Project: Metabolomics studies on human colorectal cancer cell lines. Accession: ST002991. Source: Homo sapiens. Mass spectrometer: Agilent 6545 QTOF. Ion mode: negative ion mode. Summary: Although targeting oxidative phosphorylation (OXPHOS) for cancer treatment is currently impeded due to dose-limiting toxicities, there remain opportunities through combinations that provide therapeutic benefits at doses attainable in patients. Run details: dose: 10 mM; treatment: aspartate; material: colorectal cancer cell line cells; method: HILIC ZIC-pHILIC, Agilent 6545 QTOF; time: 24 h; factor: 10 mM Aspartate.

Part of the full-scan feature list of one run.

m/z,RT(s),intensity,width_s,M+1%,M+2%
321.107,998,4.6e3,17,-,-
254.097,998,4.3e3,13,-,-
372.043,998,3.4e3,20,-,-
351.042,998,2.5e3,24,-,-
362.007,998,2.4e3,13,-,-
297.152,998,2.2e3,51,-,-
155.098,998,2.1e3,19,-,-
127.065,998,2.0e3,13,-,-
326.031,999,4.4e3,11,-,-
204.052,999,3.5e3,18,-,-
205.052,999,3.2e3,37,-,-
197.056,999,3.1e3,17,-,-
242.096,999,2.9e3,8,-,-
210.088,1000,4.9e3,16,-,-
170.998,1000,3.8e3,14,-,-
267.159,1000,3.1e3,53,-,-
282.034,1000,2.8e3,45,-,-
210.105,1000,2.6e3,16,-,-
322.086,1001,2.1e3,7,-,-
417.209,1001,3.2e3,20,-,-
111.003,1001,2.5e3,7,-,-
90.023,1002,2.4e3,37,-,-
79.958,1003,3.0e3,24,-,-
818.204,1003,2.1e3,9,-,-
862.168,1003,2.7e3,7,-,-
840.185,1003,2.2e3,9,-,-
113.037,1005,7.3e3,43,-,-
511.122,1005,4.3e3,10,30,-
111.001,1005,2.9e3,24,-,-
468.127,1005,2.4e3,20,-,-
310.123,1005,2.2e3,18,-,-
477.728,1005,2.2e3,27,-,-
155.963,1005,2.1e3,24,-,-
298.989,1005,2.1e3,16,-,-
533.104,1005,3.8e3,10,-,-
60.019,1005,3.1e3,46,-,-
555.087,1005,2.7e3,10,-,-
1005.006,1005,2.3e3,112,-,-
533.131,1005,2.1e3,12,-,-
489.141,1006,3.2e3,11,-,-
175.024,1006,2.7e3,18,-,-
156.945,1006,2.7e3,12,-,-
118.980,1006,2.1e3,41,-,-
418.097,1007,3.5e3,14,-,-
122.921,1007,2.9e3,18,-,-
171.012,1007,2.4e3,16,-,-
241.964,1007,2.0e3,54,-,-
359.118,1007,4.5e3,14,-,-
169.098,1007,2.1e3,19,-,-
511.147,1008,2.4e3,12,-,-
139.999,1008,2.0e3,22,-,-
71.024,1009,6.8e3,26,-,-
131.034,1009,2.2e3,10,-,-
85.041,1009,4.0e3,59,-,-
118.952,1009,2.9e3,17,-,-
603.984,1009,2.3e3,20,-,-
60.994,1010,4.9e3,20,-,-
143.035,1010,3.6e3,6,-,-
180.952,1010,3.2e3,18,-,-
244.032,1010,3.0e3,13,-,-
85.030,1011,7.2e3,59,-,-
95.992,1011,6.1e3,166,-,-
223.170,1011,2.8e3,71,-,-
562.897,1011,2.6e3,4,-,-
238.127,1011,2.2e3,30,-,-
180.968,1011,2.0e3,5,-,-
182.074,1011,7.7e3,18,-,-
87.009,1011,2.1e3,72,-,-
122.999,1012,3.8e3,13,-,-
326.052,1012,2.1e3,31,-,-
122.907,1013,4.6e3,18,-,-
123.993,1013,4.3e3,19,-,-
152.012,1013,3.3e3,15,-,-
244.078,1013,8.1e3,20,-,-
351.092,1014,3.5e3,13,-,-
326.032,1014,3.3e3,30,-,-
351.116,1014,2.1e3,12,-,-
373.102,1014,2.0e3,16,-,-
544.990,1014,2.0e3,7,-,-
165.036,1015,2.2e3,13,-,-
122.985,1015,8.9e3,21,-,-
242.961,1016,3.0e3,140,-,-
129.053,1017,3.6e3,23,-,-
1067.045,1017,3.4e3,19,-,-
320.020,1017,3.4e3,11,-,-
208.020,1017,2.4e3,24,-,-
61.004,1017,2.4e3,20,-,-
366.130,1017,2.4e3,18,-,-
329.113,1018,3.1e3,15,-,-
520.130,1018,2.9e3,13,-,-
100.041,1018,2.3e3,21,-,-
168.043,1019,7.2e3,23,-,-
193.035,1019,5.1e3,26,-,-
373.081,1020,2.9e3,26,-,-
231.019,1020,2.0e3,9,-,-
494.990,1020,2.0e3,4,-,-
315.100,1021,7.9e3,14,-,-
129.038,1021,7.8e3,22,-,-
327.124,1021,4.0e3,11,-,-
129.019,1021,3.6e3,22,-,-
